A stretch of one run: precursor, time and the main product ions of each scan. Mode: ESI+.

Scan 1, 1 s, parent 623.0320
623.031	100
540.010	84
477.988	33
558.021	29
289.948	24
540.998	23
331.958	22
393.971	21
315.943	16
268.944	15
520.005	15
143.010	15
103.008	13
164.957	13

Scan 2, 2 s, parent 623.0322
540.005	100
623.031	75
415.980	47
541.006	33
558.014	26
477.991	22
475.993	22
393.976	19
478.996	19
411.983	18
602.030	16
618.515	16
394.944	15
596.293	14

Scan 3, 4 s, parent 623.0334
623.033	100
540.009	80
475.995	38
477.980	25
558.018	24
276.016	21
393.972	20
309.956	20
125.992	17
415.974	17
567.928	16
607.696	16
204.965	16
559.009	15

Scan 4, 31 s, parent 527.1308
152.058	100
346.054	13
153.059	11
345.048	8
136.075	6
135.030	6
136.040	5

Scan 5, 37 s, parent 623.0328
623.035	100
477.990	56
540.002	52
558.013	34
415.972	26
541.004	23
331.960	20
411.998	17
413.979	13
351.957	13
392.050	12
477.000	12
414.049	11
289.942	10

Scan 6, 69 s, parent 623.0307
540.006	100
623.031	71
477.986	37
393.974	26
287.951	21
455.988	20
413.977	20
541.011	18
415.970	18
558.020	16
475.993	14
353.957	13
373.963	12
301.143	10

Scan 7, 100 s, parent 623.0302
623.034	100
540.010	82
455.991	27
413.974	23
475.994	20
477.994	20
494.012	18
186.958	15
541.019	14
331.955	14
247.935	14
289.953	13
394.979	13
286.944	13

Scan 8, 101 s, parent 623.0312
540.010	100
623.036	99
477.992	76
558.018	45
455.987	36
475.991	35
412.974	29
393.976	26
457.980	26
413.986	25
415.974	24
394.905	23
168.004	22
125.995	19

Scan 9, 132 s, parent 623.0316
540.005	100
623.033	60
475.998	44
477.987	32
351.962	26
455.989	23
413.973	22
541.014	22
337.988	18
336.947	18
558.017	17
171.105	17
125.992	15
331.001	14

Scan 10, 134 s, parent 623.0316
623.033	100
540.008	93
393.979	46
558.014	33
559.027	32
540.059	31
477.992	29
401.904	26
131.988	25
331.949	24
478.997	24
349.278	23
350.978	20
556.507	20

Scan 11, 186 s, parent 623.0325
623.030	100
540.004	99
477.988	88
415.977	54
455.993	48
333.010	43
155.083	43
263.108	42
351.958	42
278.094	39
296.117	37
424.214	36
443.148	35
492.700	35

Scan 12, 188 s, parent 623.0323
278.100	100
623.035	63
279.102	23
565.778	20
330.115	19
143.124	19
215.142	19
478.191	19
224.140	18
127.090	18
238.112	17
324.204	17
377.352	17
270.152	17

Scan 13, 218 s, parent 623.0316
540.011	100
623.037	84
558.024	80
136.075	60
477.986	47
393.969	44
541.009	44
332.938	43
401.104	41
155.049	37
588.731	36
325.139	35
201.130	35
514.116	35

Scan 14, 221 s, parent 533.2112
278.099	100
142.054	22
256.116	21
164.037	16
140.036	15
279.110	15
86.099	14
133.070	14
102.057	13
212.098	13
261.014	13
143.053	12
137.057	12
242.144	12

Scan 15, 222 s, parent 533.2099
278.099	100
136.079	21
279.105	21
296.064	19
164.033	17
278.051	17
297.076	16
111.091	13
124.111	12
145.944	12
361.127	11
150.055	11
310.364	11
245.132	10

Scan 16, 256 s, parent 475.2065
238.108	100
142.053	27
239.110	17
154.055	12
141.044	7
113.870	6
196.068	6
140.034	6
110.072	6
256.120	6
105.072	6
126.088	6
169.033	6
208.174	6

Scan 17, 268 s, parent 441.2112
441.211	100
311.195	14
115.040	12
202.110	11
122.098	10
145.964	10
189.098	10
137.082	10
413.289	9
277.295	9
160.054	9
179.077	8
358.108	8
110.076	8

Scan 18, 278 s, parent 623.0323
540.008	100
623.028	71
477.989	42
395.955	27
298.294	22
541.024	20
558.015	20
539.581	19
430.267	18
369.677	18
493.424	18
166.005	18
475.994	18
239.953	17

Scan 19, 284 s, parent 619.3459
540.009	100
171.163	99
558.015	65
541.010	61
112.116	56
477.983	52
540.077	51
136.083	41
393.971	39
414.980	39
415.985	38
185.093	35
175.030	35
363.663	35

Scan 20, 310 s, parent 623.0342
540.010	100
623.039	92
393.966	82
541.000	63
476.002	58
289.936	56
410.400	54
423.228	52
123.048	48
309.965	48
426.158	46
204.980	46
352.013	44
424.243	42

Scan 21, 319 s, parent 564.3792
564.376	100
144.065	38
489.014	33
155.098	31
380.773	31
208.095	30
343.241	29
102.095	28
296.090	27
417.125	27
102.056	27
186.041	26
340.940	25
311.096	24

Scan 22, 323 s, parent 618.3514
318.166	100
216.226	75
540.009	69
403.179	68
148.080	66
300.153	63
155.153	62
98.981	57
373.255	53
401.238	53
502.245	51
505.239	50
373.958	49
442.805	48

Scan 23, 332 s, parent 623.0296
623.029	100
540.007	55
621.419	50
477.987	38
290.931	30
558.020	29
373.962	27
541.009	27
455.991	26
142.951	24
221.147	22
246.010	22
415.973	22
335.187	22

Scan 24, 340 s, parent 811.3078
425.137	100
426.140	31
427.138	12
409.161	5

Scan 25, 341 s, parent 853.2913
409.163	100
410.166	22
570.949	14
523.297	13
462.161	13
86.094	12
322.963	12
228.181	12
409.236	12
387.197	11
577.513	11
134.019	11
167.155	11
709.234	11

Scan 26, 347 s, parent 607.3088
607.307	100
357.690	9
498.252	8
102.058	8
165.056	8
203.106	8
565.130	7
302.185	7
409.158	7
438.398	7
497.565	7
512.012	7
328.776	7
426.744	7

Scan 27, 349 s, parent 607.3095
607.309	100
127.090	6
178.102	6
549.053	6
295.136	6
370.170	6
218.171	5
346.049	5
198.142	5
370.835	5
452.288	5
491.262	5
604.290	5
171.149	5

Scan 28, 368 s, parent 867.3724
453.168	100
454.173	22
437.194	11
455.166	10
438.208	6
454.264	5
224.893	4
356.034	4

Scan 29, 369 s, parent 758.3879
184.074	100
437.196	42
438.201	25
184.099	18
453.193	14
294.127	14
129.103	14
506.111	14
157.137	12
185.125	12
439.036	12
342.226	11
442.211	11
467.304	11

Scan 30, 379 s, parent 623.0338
623.031	100
540.011	94
455.994	64
541.004	51
558.020	47
290.931	40
415.964	37
395.972	34
291.939	32
145.107	30
371.958	29
467.059	28
337.188	28
224.989	26

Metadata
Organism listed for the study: Homo sapiens
Mass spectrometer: maXis
Preparation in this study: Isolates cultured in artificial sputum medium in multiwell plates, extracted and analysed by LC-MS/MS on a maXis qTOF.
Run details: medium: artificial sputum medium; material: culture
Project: CF Strains ASM Media
Tags: Cystic Fibrosis, isolates, pathogen
